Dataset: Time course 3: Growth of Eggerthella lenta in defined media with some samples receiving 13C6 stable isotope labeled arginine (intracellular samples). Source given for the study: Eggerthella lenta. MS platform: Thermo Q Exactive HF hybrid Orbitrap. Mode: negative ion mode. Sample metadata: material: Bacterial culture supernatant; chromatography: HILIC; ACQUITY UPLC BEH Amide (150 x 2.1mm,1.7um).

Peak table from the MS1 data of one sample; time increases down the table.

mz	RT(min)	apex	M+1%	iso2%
342.836	5.35	8.2e3	-	-
155.046	5.35	7.9e3	-	-
387.843	5.36	1.9e4	-	-
328.828	5.36	1.4e4	-	-
100.041	5.36	1.1e4	-	-
94.917	5.36	8.9e3	-	-
421.837	5.36	8.8e3	-	-
165.019	5.36	8.0e3	-	-
316.910	5.36	8.0e3	-	-
153.900	5.37	6.4e4	-	-
203.104	5.37	3.4e4	-	-
189.854	5.37	1.6e4	-	-
409.825	5.37	8.5e3	-	-
61.010	5.37	8.1e3	-	-
347.797	5.37	7.0e3	-	-
240.911	5.39	7.5e4	-	-
100.904	5.39	3.0e4	-	-
193.070	5.39	1.8e4	-	-
338.841	5.39	1.1e4	-	-
213.074	5.39	1.0e4	-	-
127.015	5.39	9.9e3	-	-
159.066	5.39	9.7e3	-	-
145.924	5.39	9.0e3	-	-
238.757	5.39	8.9e3	-	-
476.738	5.39	8.1e3	-	-
91.000	5.40	2.1e4	-	-
277.877	5.40	1.2e4	-	-
229.973	5.40	7.0e3	-	-
238.870	5.40	6.8e3	-	-
134.862	5.41	3.0e4	-	-
146.933	5.41	1.7e4	-	-
212.063	5.41	1.7e4	-	-
136.895	5.41	1.5e4	-	-
110.025	5.41	1.4e4	-	-
214.868	5.41	1.3e4	-	-
184.890	5.41	1.1e4	-	-
216.871	5.41	9.3e3	-	-
185.093	5.41	9.1e3	-	-
100.961	5.42	9.8e3	-	-
240.871	5.42	7.8e3	-	-
134.894	5.44	4.2e4	-	-
134.871	5.45	2.1e4	-	-
188.888	5.45	1.5e4	-	-
187.871	5.45	1.4e4	-	-
225.796	5.45	1.3e4	-	-
66.010	5.45	1.1e4	-	-
91.030	5.45	9.7e3	-	-
103.040	5.45	9.3e3	-	-
119.025	5.45	8.5e3	-	-
289.886	5.45	7.7e3	-	-
146.969	5.46	1.9e4	-	-
146.942	5.46	1.8e4	-	-
236.901	5.46	1.7e4	-	-
128.072	5.46	1.3e4	-	-
186.114	5.46	1.2e4	-	-
191.863	5.46	8.8e3	-	-
499.780	5.46	6.8e3	-	-
140.986	5.47	5.8e4	-	-
134.868	5.47	4.6e4	-	-
148.044	5.47	4.4e4	-	-
132.870	5.47	4.0e4	-	-
134.837	5.47	3.9e4	-	-
164.035	5.47	1.1e4	-	-
128.010	5.47	1.1e4	-	-
424.798	5.47	7.7e3	-	-
132.875	5.49	2.3e4	-	-
231.939	5.49	8.3e3	-	-
202.940	5.49	6.8e3	-	-
497.168	5.50	1.1e4	-	-
62.985	5.50	9.8e3	-	-
112.023	5.50	8.8e3	-	-
318.799	5.50	8.4e3	-	-
158.046	5.50	8.3e3	-	-
209.882	5.50	8.1e3	-	-
352.853	5.50	7.6e3	-	-
124.984	5.51	4.0e4	-	-
486.767	5.51	2.4e4	-	-
195.895	5.51	2.0e4	-	-
101.024	5.51	1.3e4	-	-
135.945	5.51	7.7e3	-	-
251.060	5.52	1.1e4	-	-
95.025	5.52	9.2e3	-	-
88.009	5.52	7.8e3	-	-
61.997	5.54	3.8e4	-	-
128.062	5.54	1.2e4	-	-
476.738	5.54	8.7e3	-	-
113.024	5.54	7.5e3	-	-
192.911	5.55	2.2e4	-	-
113.008	5.55	1.9e4	-	-
189.906	5.55	1.5e4	-	-
117.056	5.55	1.2e4	-	-
263.890	5.55	1.0e4	-	-
235.919	5.55	8.8e3	-	-
321.873	5.55	8.2e3	-	-
159.879	5.55	7.9e3	-	-
342.878	5.55	7.7e3	-	-
130.958	5.55	7.4e3	-	-
191.862	5.55	7.3e3	-	-
134.874	5.55	7.1e3	-	-
134.047	5.56	7.4e4	-	-
141.031	5.56	3.4e4	-	-
101.981	5.56	2.6e4	-	-
207.051	5.56	2.0e4	-	-
112.052	5.56	1.3e4	-	-
407.827	5.56	1.1e4	-	-
114.990	5.56	8.3e3	-	-
150.002	5.56	7.5e3	-	-
85.004	5.56	7.3e3	-	-
132.839	5.57	3.6e4	-	-
112.963	5.57	1.7e4	-	-
146.906	5.57	1.3e4	-	-
147.963	5.57	9.7e3	-	-
114.056	5.58	2.5e4	-	-
175.981	5.58	1.5e4	-	-
189.854	5.58	1.5e4	-	-
161.914	5.58	9.2e3	-	-
178.916	5.58	8.2e3	-	-
274.890	5.60	6.8e3	-	-
212.017	5.61	2.1e4	-	-
190.879	5.61	1.7e4	-	-
189.809	5.61	1.5e4	-	-
352.882	5.61	1.1e4	-	-
103.040	5.61	1.0e4	-	-
247.892	5.61	8.0e3	-	-
254.919	5.61	7.3e3	-	-
214.824	5.62	1.3e4	-	-
158.046	5.62	9.9e3	-	-
186.114	5.62	9.6e3	-	-
175.921	5.62	8.3e3	-	-
132.897	5.63	3.0e4	-	-
187.911	5.63	1.9e4	-	-
112.965	5.63	1.2e4	-	-
403.879	5.63	9.4e3	-	-
129.976	5.64	7.2e4	-	-
91.020	5.64	5.2e4	-	-
134.836	5.64	3.8e4	-	-
134.860	5.64	2.6e4	-	-
132.875	5.64	1.8e4	-	-
375.816	5.64	1.2e4	-	-
393.803	5.64	1.0e4	-	-
287.799	5.64	8.0e3	-	-
186.077	5.64	7.6e3	-	-
206.082	5.64	7.2e3	-	-
421.837	5.64	6.9e3	-	-
125.899	5.66	1.9e4	-	-
364.873	5.66	1.9e4	-	-
215.010	5.66	1.2e4	-	-
374.817	5.66	8.8e3	-	-
484.771	5.66	7.3e3	-	-
146.969	5.67	1.6e4	-	-
187.871	5.67	1.2e4	-	-
128.038	5.67	1.1e4	-	-
134.014	5.67	8.9e3	-	-
209.882	5.67	7.1e3	-	-
127.870	5.67	6.7e3	-	-
132.862	5.68	1.7e4	-	-
342.836	5.68	7.7e3	-	-
164.035	5.70	1.2e4	-	-
162.940	5.70	1.1e4	-	-
91.019	5.71	5.3e4	11	-
134.894	5.71	4.6e4	-	-
188.942	5.71	1.0e4	-	-
201.906	5.71	8.7e3	-	-
316.910	5.71	8.2e3	-	-
255.135	5.71	7.2e3	-	-
216.883	5.72	9.0e3	-	-
84.009	5.74	3.1e4	-	-
168.987	5.74	1.2e4	-	-
112.052	5.74	9.9e3	-	-
191.001	5.76	9.2e3	-	-
127.015	5.76	9.1e3	-	-
264.948	5.77	3.1e4	-	-
91.000	5.77	1.9e4	-	-
167.889	5.77	1.8e4	-	-
103.920	5.77	1.7e4	-	-
125.036	5.77	1.3e4	-	-
409.825	5.77	1.2e4	-	-
132.862	5.78	1.8e4	-	-
189.812	5.78	1.4e4	-	-
214.940	5.78	1.2e4	-	-
354.032	5.78	1.1e4	-	-
343.821	5.78	1.1e4	-	-
137.918	5.78	9.6e3	-	-
348.860	5.78	9.5e3	-	-
171.832	5.78	8.4e3	-	-
113.894	5.78	7.3e3	-	-
254.919	5.78	7.0e3	-	-
148.970	5.79	1.6e4	-	-
146.941	5.79	1.2e4	-	-
400.792	5.79	1.1e4	-	-
231.938	5.79	9.6e3	-	-
237.871	5.79	8.7e3	-	-
233.936	5.79	7.9e3	-	-
91.020	5.81	4.5e4	-	-
189.908	5.81	1.5e4	-	-
100.953	5.81	1.4e4	-	-
128.010	5.81	1.2e4	-	-
170.046	5.81	8.3e3	-	-
294.180	5.81	7.3e3	-	-
554.754	5.83	1.2e4	-	-
377.813	5.83	1.0e4	-	-
134.855	5.83	8.5e3	-	-
359.878	5.83	8.4e3	-	-
140.986	5.84	6.6e4	-	-
214.081	5.84	1.1e4	-	-
160.806	5.84	9.3e3	-	-
103.977	5.84	9.2e3	-	-
134.874	5.84	8.4e3	-	-
94.981	5.87	3.7e4	-	-
124.955	5.87	1.3e4	-	-
119.017	5.88	2.0e4	-	-
146.906	5.88	1.3e4	-	-
248.961	5.88	7.7e3	-	-
210.060	5.89	1.2e4	-	-
164.832	5.89	9.1e3	-	-
181.900	5.89	8.4e3	-	-
127.015	5.89	8.2e3	-	-
238.870	5.89	7.8e3	-	-
328.828	5.89	7.7e3	-	-
128.878	5.90	5.6e4	-	-
146.932	5.90	1.5e4	-	-
166.892	5.90	1.0e4	-	-
417.855	5.90	8.2e3	-	-
130.958	5.92	9.0e3	-	-
146.941	5.93	8.5e3	-	-
118.927	5.93	7.7e3	-	-
231.939	5.93	7.1e3	-	-
165.075	5.94	1.3e4	-	-
148.939	5.94	7.7e3	-	-
251.060	5.94	7.7e3	-	-
146.972	5.96	1.9e4	-	-
256.921	5.96	9.0e3	-	-
343.821	5.96	7.8e3	-	-
129.936	5.96	7.7e3	-	-
134.895	5.97	4.5e4	-	-
132.895	5.97	4.2e4	-	-
212.132	5.97	2.3e4	-	-
91.009	5.97	1.1e4	-	-
145.931	5.97	9.1e3	-	-
206.922	5.97	9.0e3	-	-
155.046	5.97	7.6e3	-	-
92.026	5.97	7.3e3	-	-
140.986	5.98	6.8e4	-	-
134.871	5.98	2.1e4	-	-
242.176	5.98	7.3e3	-	-
241.910	5.98	6.8e3	-	-
134.871	5.99	2.3e4	-	-
182.989	5.99	1.1e4	-	-
192.856	5.99	8.3e3	-	-
64.946	6.00	8.7e3	-	-
231.871	6.00	8.0e3	-	-
201.906	6.00	7.8e3	-	-
130.957	6.02	1.4e4	-	-
424.798	6.02	8.6e3	-	-
194.856	6.02	6.9e3	-	-
90.987	6.03	4.9e4	-	-
212.016	6.03	1.9e4	-	-
358.847	6.03	1.4e4	-	-
74.025	6.03	1.2e4	-	-
342.878	6.03	1.1e4	-	-
263.890	6.03	1.1e4	-	-
374.817	6.03	1.0e4	-	-
209.882	6.03	1.0e4	-	-
385.833	6.03	9.0e3	-	-
298.943	6.03	8.8e3	-	-
322.776	6.03	8.3e3	-	-
119.025	6.03	7.4e3	-	-
161.914	6.03	7.2e3	-	-
218.964	6.04	8.7e3	-	-
166.022	6.04	7.9e3	-	-
170.833	6.05	8.4e3	-	-
132.862	6.07	1.9e4	-	-
190.882	6.07	1.5e4	-	-
128.010	6.07	1.1e4	-	-
214.824	6.07	9.4e3	-	-
191.862	6.07	9.2e3	-	-
235.909	6.07	8.2e3	-	-
375.845	6.07	8.0e3	-	-
233.936	6.07	7.9e3	-	-
162.831	6.07	7.2e3	-	-
82.972	6.07	6.7e3	-	-
187.910	6.08	2.9e4	-	-
146.969	6.08	1.4e4	-	-
165.906	6.08	1.1e4	-	-
208.044	6.08	8.4e3	-	-
326.862	6.08	7.7e3	-	-
264.882	6.08	6.8e3	-	-
134.914	6.09	8.0e3	-	-
189.866	6.11	1.6e4	-	-
372.808	6.11	7.3e3	-	-
134.836	6.12	4.2e4	-	-
187.813	6.12	3.0e4	-	-
200.023	6.12	1.5e4	-	-
146.906	6.12	1.1e4	-	-
238.870	6.12	1.1e4	-	-
116.012	6.12	9.9e3	-	-
232.879	6.12	8.7e3	-	-
150.002	6.12	8.5e3	-	-
134.875	6.12	8.0e3	-	-
173.082	6.12	7.7e3	-	-
90.988	6.13	5.2e4	-	-
212.020	6.13	2.1e4	-	-
116.997	6.13	1.3e4	-	-
95.025	6.13	9.4e3	-	-
176.817	6.13	8.6e3	-	-
213.088	6.13	8.1e3	-	-
112.964	6.14	1.7e4	-	-
366.784	6.14	1.6e4	-	-
323.901	6.14	1.0e4	-	-
158.046	6.14	9.3e3	-	-
292.897	6.14	8.9e3	-	-
140.986	6.15	8.1e4	-	-
376.813	6.15	6.1e4	-	-
187.816	6.15	2.9e4	-	-
189.854	6.15	2.3e4	-	-
462.806	6.15	2.0e4	-	-
160.881	6.15	1.9e4	-	-
110.025	6.15	1.2e4	-	-
183.082	6.15	1.2e4	-	-
125.873	6.15	1.1e4	-	-
187.889	6.15	9.7e3	-	-
242.177	6.15	9.5e3	-	-
166.892	6.15	9.4e3	-	-
128.063	6.15	9.0e3	-	-
318.872	6.15	8.1e3	-	-
328.828	6.15	7.6e3	-	-
256.921	6.15	7.5e3	-	-
146.082	6.15	7.4e3	-	-
209.882	6.15	7.4e3	-	-
134.871	6.16	2.1e4	-	-
112.989	6.16	1.6e4	-	-
213.879	6.16	1.1e4	-	-
147.963	6.16	9.0e3	-	-
296.919	6.16	7.5e3	-	-
90.987	6.18	5.0e4	-	-
214.081	6.18	1.3e4	-	-
64.946	6.18	1.0e4	-	-
171.871	6.18	9.2e3	-	-
389.811	6.18	8.8e3	-	-
132.877	6.18	7.0e3	-	-
141.986	6.19	9.0e3	-	-
354.032	6.19	8.9e3	-	-
191.863	6.19	8.8e3	-	-
393.850	6.19	8.1e3	-	-
185.896	6.19	7.3e3	-	-
88.040	6.20	2.8e4	-	-
100.946	6.20	1.1e4	-	-
62.985	6.20	1.0e4	-	-
132.874	6.21	1.8e4	-	-
406.828	6.21	1.3e4	-	-
271.922	6.21	1.1e4	-	-
233.105	6.21	1.1e4	-	-
359.878	6.21	9.9e3	-	-
112.023	6.21	8.6e3	-	-
188.888	6.21	8.2e3	-	-
82.972	6.21	8.1e3	-	-
231.871	6.21	8.0e3	-	-
390.763	6.21	7.6e3	-	-
424.798	6.21	7.4e3	-	-
171.066	6.21	6.9e3	-	-
148.943	6.21	6.7e3	-	-
146.971	6.23	1.7e4	-	-
230.882	6.23	1.4e4	-	-
388.766	6.23	1.1e4	-	-
164.957	6.23	1.1e4	-	-
100.040	6.23	1.0e4	-	-
143.035	6.23	1.0e4	-	-
254.919	6.23	9.3e3	-	-
201.906	6.23	7.6e3	-	-
134.860	6.25	2.4e4	-	-
264.882	6.25	8.2e3	-	-
210.060	6.25	7.4e3	-	-
208.044	6.26	8.7e3	-	-
235.954	6.29	1.0e4	-	-
119.024	6.29	8.3e3	-	-
178.815	6.30	1.5e4	-	-
377.813	6.30	9.1e3	-	-
170.046	6.30	8.7e3	-	-
394.817	6.30	7.2e3	-	-
100.961	6.30	6.8e3	-	-
187.871	6.31	1.7e4	-	-
164.798	6.31	9.0e3	-	-
82.972	6.31	8.0e3	-	-
103.023	6.31	7.4e3	-	-
375.816	6.31	7.1e3	-	-
139.873	6.32	2.1e4	-	-
159.879	6.32	9.1e3	-	-
210.884	6.32	9.0e3	-	-
215.869	6.32	8.1e3	-	-
330.807	6.34	3.6e4	27	-
138.907	6.34	3.4e4	-	-
180.973	6.34	2.0e4	-	-
189.866	6.34	1.8e4	-	-
113.008	6.34	1.8e4	-	-
190.978	6.34	1.2e4	-	-
117.043	6.34	1.2e4	-	-
237.871	6.34	1.1e4	-	-
103.040	6.34	1.1e4	-	-
375.845	6.34	9.6e3	-	-
231.925	6.34	9.5e3	-	-
